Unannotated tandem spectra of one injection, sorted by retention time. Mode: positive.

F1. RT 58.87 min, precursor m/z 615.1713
221.0802 2, 222.0763 3, 223.0615 5, 224.1471 3, 269.1272 2, 281.1540 2, 282.2040 2, 283.1196 4, 284.1200 6, 285.1579 2, 355.1126 8, 356.1016 26, 357.1133 70, 358.0995 100, 359.0918 69, 360.0845 58, 373.0953 3, 374.1732 5, 375.1149 4, 376.1861 4, 582.2003 15, 598.1072 12

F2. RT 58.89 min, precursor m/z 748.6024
184.0409 100, 185.0155 28, 186.0122 10

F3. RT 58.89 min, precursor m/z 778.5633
91.0532 5, 93.0685 5, 95.0843 8, 105.0683 4, 107.0841 5, 109.0999 3, 117.0680 3, 119.0840 6, 121.0995 5, 131.0835 3, 133.0992 4, 135.1152 4, 145.0991 2, 147.1147 2, 159.1141 3, 161.1305 3, 173.1302 2, 175.1460 2, 294.3110 14, 361.2714 2, 387.2841 100, 392.2870 18

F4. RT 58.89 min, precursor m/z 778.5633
294.2197 2, 387.2735 39, 388.0898 3, 390.3857 3, 392.2800 100, 418.3535 7, 637.5629 5, 749.5228 2, 760.6366 31

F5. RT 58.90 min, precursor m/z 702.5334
93.0686 3, 95.0843 11, 97.0999 8, 107.0841 4, 109.0997 8, 111.1153 4, 121.0995 10, 123.1150 3, 135.1148 9, 149.1302 5, 163.1458 3, 247.2385 4, 265.2487 5, 266.2802 21, 311.2536 7, 313.2691 4, 339.2843 100, 364.2560 15

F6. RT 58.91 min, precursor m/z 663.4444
439.1971 14, 495.2587 100, 551.3200 70, 607.3818 19

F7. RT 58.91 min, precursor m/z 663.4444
247.0246 9, 265.1499 7, 276.7507 4, 283.2192 11, 309.2752 9, 321.3097 4, 381.2541 5, 495.0945 4, 551.1964 18, 564.4348 6, 576.4180 4, 578.6287 5, 604.2058 3, 607.4634 100, 608.2271 4

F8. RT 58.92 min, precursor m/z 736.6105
146.9798 10, 184.0707 100, 185.0742 24, 186.0752 10, 294.3114 4, 295.3145 5, 590.5494 7, 612.5316 5

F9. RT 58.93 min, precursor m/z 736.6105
184.0566 21, 185.0555 13, 186.1424 6, 283.3519 3, 319.2136 8, 450.7103 3, 589.7976 52, 590.6469 100, 611.6328 51, 612.6562 92, 613.4927 9, 650.5609 2, 675.4998 9, 718.7312 7

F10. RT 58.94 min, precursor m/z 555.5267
499.4984 16, 537.5905 100, 538.4396 4

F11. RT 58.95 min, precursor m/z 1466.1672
718.6720 8, 719.7289 6, 720.6713 91, 721.7283 7, 734.7054 15, 744.6453 3, 745.8127 7, 746.6974 100, 747.6611 15, 748.6520 3, 760.7014 17, 903.7501 7, 929.7332 8, 1407.3357 6

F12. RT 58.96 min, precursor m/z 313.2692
95.0843 100, 97.1000 27, 101.0582 4, 103.0740 16, 107.0838 2, 109.0997 52, 111.1154 5, 117.0894 6, 121.0993 3, 123.1151 24, 125.0936 3, 131.1046 2, 135.1148 5, 137.1306 6, 145.1198 3, 149.1300 3, 151.1454 3, 187.1662 2, 239.2331 5, 257.2436 23, 313.2690 89

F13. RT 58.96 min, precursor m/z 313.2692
92.9962 24, 117.0096 43, 139.1195 100, 145.1698 20, 159.1673 22, 177.0825 90, 215.1758 40, 219.1775 54, 240.0245 20

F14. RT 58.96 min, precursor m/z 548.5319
252.2652 13, 264.2648 100, 282.2751 19, 284.2908 2

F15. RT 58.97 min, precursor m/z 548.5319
264.3175 61, 282.3098 5, 292.2865 7, 363.3618 20, 389.3720 8, 528.6857 23, 529.8081 8, 530.7199 100, 543.2453 14

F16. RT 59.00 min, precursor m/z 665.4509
184.0698 2, 439.1957 3, 440.2004 13, 441.2027 11, 495.2574 15, 496.2620 76, 497.2650 100, 551.3209 4, 552.3223 39, 553.3261 95, 608.3872 6, 609.3886 28

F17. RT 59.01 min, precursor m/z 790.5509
183.9981 100, 185.0692 20, 186.0777 14, 343.3006 4, 385.3297 9, 402.3357 3, 412.3750 4, 426.4234 5, 451.9033 2, 486.3877 3, 504.5567 6, 524.2930 3, 532.4934 6, 534.2718 4, 564.5848 2, 605.6281 28, 610.7063 4, 628.8831 8, 649.6144 3, 663.4999 7, 667.3016 10, 692.6138 14, 747.6523 16, 748.5117 4, 761.5068 14, 790.5526 40

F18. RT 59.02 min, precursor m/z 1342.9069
532.2830 17, 561.4269 5, 596.5229 9, 613.3673 9, 740.6622 37, 746.7557 18, 761.5086 17, 771.7595 22, 793.0575 20, 794.4468 45, 1016.6316 46, 1086.8781 10, 1125.8457 13, 1147.7854 29, 1163.1323 29, 1176.2528 28, 1176.9858 6, 1180.8192 47, 1199.1681 25, 1254.4535 18, 1266.8822 15, 1283.4282 15, 1286.9543 14, 1298.8322 44, 1308.1267 19, 1314.7922 26, 1324.7788 100, 1325.4542 47

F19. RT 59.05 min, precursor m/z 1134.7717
280.9918 6, 403.0635 3, 470.0535 9, 478.4522 8, 498.5101 16, 530.2936 7, 532.2970 12, 548.5031 4, 612.7519 14, 616.8834 5, 630.6920 11, 646.7377 4, 647.8780 17, 649.2249 6, 656.2007 12, 688.4791 17, 730.7926 18, 746.6808 9, 747.6470 14, 792.7323 43, 839.7666 18, 866.6549 20, 972.8625 6, 1005.1062 8, 1009.8970 9, 1116.8683 100

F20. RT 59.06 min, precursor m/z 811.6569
184.2185 5, 487.2294 7, 488.4713 3, 489.3673 4, 519.6836 2, 545.3002 3, 549.3711 3, 579.2119 5, 606.6276 4, 627.9930 5, 628.9237 17, 751.5398 13, 752.6400 100, 753.7461 3, 786.3706 5

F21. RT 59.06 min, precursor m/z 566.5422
99.8745 15, 105.0023 12, 108.0415 14, 114.1255 16, 155.8111 15, 161.9918 15, 171.8222 17, 234.0344 18, 264.2647 100, 272.9246 14, 282.2737 24, 299.9521 14, 466.7653 14

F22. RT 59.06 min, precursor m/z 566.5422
348.0436 7, 354.0797 15, 356.2737 14, 379.2938 26, 398.3060 12, 478.1214 6, 490.1585 4, 492.3835 6, 510.3625 29, 511.3601 19, 521.2168 5, 531.5076 5, 544.0283 10, 547.4138 11, 548.7742 26, 549.4631 6, 566.5371 100

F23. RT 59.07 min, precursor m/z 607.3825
265.2355 2, 266.2131 3, 495.2814 10, 551.3434 100, 551.9966 4

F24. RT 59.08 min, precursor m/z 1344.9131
387.2466 39, 570.4431 74, 608.1865 63, 610.9681 10, 770.6110 29, 772.8198 40, 775.7767 62, 794.7748 34, 839.1427 51, 858.6968 41, 887.0195 31, 934.3297 43, 1024.5228 23, 1052.5454 95, 1122.8354 76, 1286.1140 41, 1326.9418 100, 1327.7284 50

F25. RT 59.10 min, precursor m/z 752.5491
361.3127 26, 364.3069 3, 392.3260 100, 611.6335 4, 708.5626 2, 734.6028 13

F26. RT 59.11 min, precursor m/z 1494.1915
720.6983 10, 721.6538 9, 722.7175 2, 734.6924 2, 746.6744 90, 747.6453 100, 748.6414 18, 760.6476 13, 761.6547 17, 762.6523 3, 772.6403 9, 773.6591 12, 774.6603 3, 787.6796 2, 929.6550 7, 930.6957 11, 931.6957 2, 1434.2017 6, 1435.3024 2

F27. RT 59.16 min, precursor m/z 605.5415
93.0686 14, 95.0843 100, 97.0999 50, 99.0791 2, 107.0841 13, 109.0997 68, 111.0789 3, 111.1153 29, 121.0994 41, 123.1151 31, 125.1307 5, 135.1148 37, 137.1305 15, 139.1098 3, 149.1302 19, 151.1459 9, 153.1250 6, 163.1457 7, 165.1611 8, 167.1407 2, 177.1609 3, 179.1764 2, 191.1763 2, 247.2383 14, 249.2536 4, 264.2645 3, 265.2487 28, 267.2646 10, 279.1106 4, 605.5413 91

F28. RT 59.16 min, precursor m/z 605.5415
135.1590 3, 137.0872 1, 149.0918 2, 151.1068 2, 153.0804 2, 165.1242 1, 179.1550 1, 247.2127 7, 249.2168 3, 265.2094 36, 266.2665 4, 267.2798 13, 268.1970 1, 285.3358 1, 321.2365 6, 322.2828 1, 323.3584 1, 325.3380 2, 341.2342 1, 531.6887 8, 532.6411 1, 549.4588 1, 586.6584 3, 587.6717 3, 605.5475 100

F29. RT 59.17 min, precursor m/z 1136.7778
358.2430 8, 388.1046 5, 448.0433 7, 483.6926 4, 498.3769 9, 532.3892 4, 550.4518 6, 578.4982 8, 630.8342 17, 649.7963 6, 708.7010 12, 744.5913 5, 764.5979 15, 768.7079 6, 771.7065 8, 777.2736 11, 788.7234 4, 791.3979 3, 830.7115 11, 834.8481 15, 963.6569 13, 1000.7506 9, 1016.6018 6, 1024.1810 4, 1034.8617 7, 1048.9457 4, 1062.1963 5, 1067.9507 12, 1073.7174 11, 1077.5961 5, 1092.2834 6, 1094.4617 9, 1107.8575 3, 1116.8293 6, 1118.8293 100, 1119.8918 6

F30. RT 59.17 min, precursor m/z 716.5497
184.0705 14, 280.2959 3, 339.2844 100, 353.3002 3, 378.2713 18

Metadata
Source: Homo sapiens
Acquired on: LTQ Orbitrap Velos
Run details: strain: Calu-3; extract: MPLEx chloroform/methanol, organic phase (lipids); material: cultured lung cells, lipid extract; treatment: pandemic H1N1 influenza virus (Cal04); method: lipidomics LC-MS/MS, positive mode, C18 column, LTQ Orbitrap Velos; time: 48 h
Study: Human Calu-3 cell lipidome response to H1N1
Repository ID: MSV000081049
